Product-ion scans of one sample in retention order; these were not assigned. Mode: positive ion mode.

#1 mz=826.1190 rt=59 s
622.0295,1.000
188.0706,0.238
205.0968,0.175
623.0322,0.123
644.0120,0.081
206.0967,0.047

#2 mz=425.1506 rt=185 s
271.1196,1.000
361.2014,0.467
362.2034,0.192
304.1626,0.096
272.1284,0.088
239.1326,0.075
156.0099,0.067

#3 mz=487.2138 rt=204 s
487.2169,1.000
335.0975,0.356
135.0805,0.052
485.2043,0.048
336.0983,0.047

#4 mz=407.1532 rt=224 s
407.1530,1.000
253.1081,0.644
343.1890,0.320
254.1123,0.109
137.0583,0.056
221.1169,0.049
328.1703,0.047
344.1907,0.045
220.1101,0.026
237.1107,0.026
392.1319,0.024

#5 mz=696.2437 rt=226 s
197.0259,1.000
223.0412,0.619
343.0932,0.412
145.0592,0.404
177.0300,0.228
472.1405,0.200
225.0553,0.170
397.1043,0.168
137.0574,0.155
179.0706,0.123
209.0242,0.113
240.0696,0.106
199.0376,0.102
224.0434,0.100
211.0419,0.098
198.0283,0.098
567.2001,0.098
326.0660,0.096
130.0491,0.095
344.0982,0.086
696.2466,0.075
147.0738,0.071
369.1105,0.070
179.0159,0.064
403.1192,0.061
231.0444,0.060
549.1862,0.060
621.2082,0.059
398.1147,0.059
274.1003,0.058
131.0441,0.057
568.2001,0.055
249.0564,0.052
622.2151,0.049
355.0935,0.046
498.1531,0.046

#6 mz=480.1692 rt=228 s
137.0582,1.000
179.0152,0.256
138.0632,0.142
181.0309,0.104
195.0479,0.083
225.0226,0.071
167.0493,0.065
315.0680,0.062
169.0291,0.057
197.0216,0.055
179.0699,0.054
196.0434,0.044

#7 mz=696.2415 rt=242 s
197.0244,1.000
223.0410,0.755
343.0952,0.640
145.0588,0.366
472.1402,0.341
177.0321,0.301
137.0579,0.244
179.0153,0.219
696.2434,0.205
397.1070,0.200
567.2043,0.196
225.0571,0.183
344.0963,0.153
179.0688,0.148
621.2117,0.145
130.0483,0.144
473.1397,0.126
240.0687,0.124
369.1109,0.122
498.1471,0.109
129.0641,0.106
198.0277,0.100
211.0544,0.096
209.0237,0.091
326.0703,0.081
224.0414,0.078
385.1124,0.077
274.1022,0.075
199.0257,0.074
225.0177,0.072
249.0581,0.064
266.0853,0.064
199.0725,0.063
131.0471,0.061
153.0548,0.061
163.0763,0.059

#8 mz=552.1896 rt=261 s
343.0985,1.000
149.0584,0.935
181.0306,0.917
123.0427,0.796
242.0466,0.685
369.1147,0.675
221.0607,0.648
225.0215,0.572
432.1474,0.570
155.0150,0.518
207.0463,0.480
179.0143,0.465
163.0732,0.376
196.0424,0.376
195.0450,0.323
189.0893,0.308
344.1020,0.263
492.1710,0.260
310.1179,0.253
233.0631,0.252
219.0452,0.235
175.0726,0.206
552.1876,0.198
370.1210,0.195
201.0906,0.195
268.0631,0.191
203.1049,0.181
297.0925,0.174
415.1196,0.174
325.0919,0.169
150.0634,0.165
187.0742,0.150
173.0570,0.147
397.1101,0.135
345.1111,0.130
433.1516,0.124

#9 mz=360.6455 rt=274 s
242.1525,1.000
212.1425,0.407
124.0860,0.402
258.1472,0.389
226.1569,0.330
142.0311,0.287
84.0442,0.279
227.1644,0.256
243.1254,0.255
243.1556,0.228
130.0498,0.211
179.0705,0.207
206.0937,0.186
357.1372,0.168
144.0788,0.153
204.0424,0.138
116.0146,0.134
257.1408,0.134
162.0193,0.126
144.0104,0.124
230.1521,0.123
228.1731,0.109
259.1534,0.105
213.1458,0.096
170.0253,0.093
172.1097,0.093
188.1055,0.086
244.1690,0.085
278.1522,0.075
290.1172,0.069
76.0225,0.065
162.0913,0.062
123.0781,0.056
143.0358,0.050
349.2365,0.050
347.2169,0.050

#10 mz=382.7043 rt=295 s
198.1021,1.000
214.0958,0.710
200.1166,0.206
204.0426,0.138
199.1063,0.125
124.0846,0.084
319.1636,0.073
262.0657,0.057
215.0972,0.043
116.0157,0.040
179.0437,0.038
148.1113,0.038
162.0204,0.035
207.1592,0.034
114.1015,0.032
201.1197,0.031
149.1325,0.031
186.0995,0.030
186.0316,0.027
197.0938,0.026
134.0955,0.024
189.1602,0.021

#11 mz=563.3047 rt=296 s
563.3068,1.000
561.2923,0.203
479.2066,0.094
407.1552,0.065
339.1848,0.060
435.1845,0.030
477.1939,0.023
408.1518,0.023
222.1252,0.018

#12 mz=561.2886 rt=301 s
561.2896,1.000
559.2732,0.295
461.2009,0.139
137.0574,0.071
163.0749,0.053
407.1543,0.050
261.1828,0.041
462.2026,0.038
276.1758,0.036
393.1364,0.027
200.1411,0.024
521.2373,0.023
177.0889,0.023
321.1721,0.022
463.2151,0.022
419.1496,0.021
222.1262,0.017
405.1403,0.017
433.1698,0.016
497.3286,0.015
335.1440,0.014
408.1631,0.014
420.1521,0.013
479.2191,0.013
475.2131,0.012
475.1802,0.012
343.1897,0.011
480.2218,0.011
397.2344,0.011
523.2487,0.010

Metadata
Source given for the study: food metagenome
MS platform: maXis
Run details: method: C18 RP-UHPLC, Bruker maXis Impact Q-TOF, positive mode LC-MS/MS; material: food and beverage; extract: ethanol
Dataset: Global Foodomics dataset 3500
Repository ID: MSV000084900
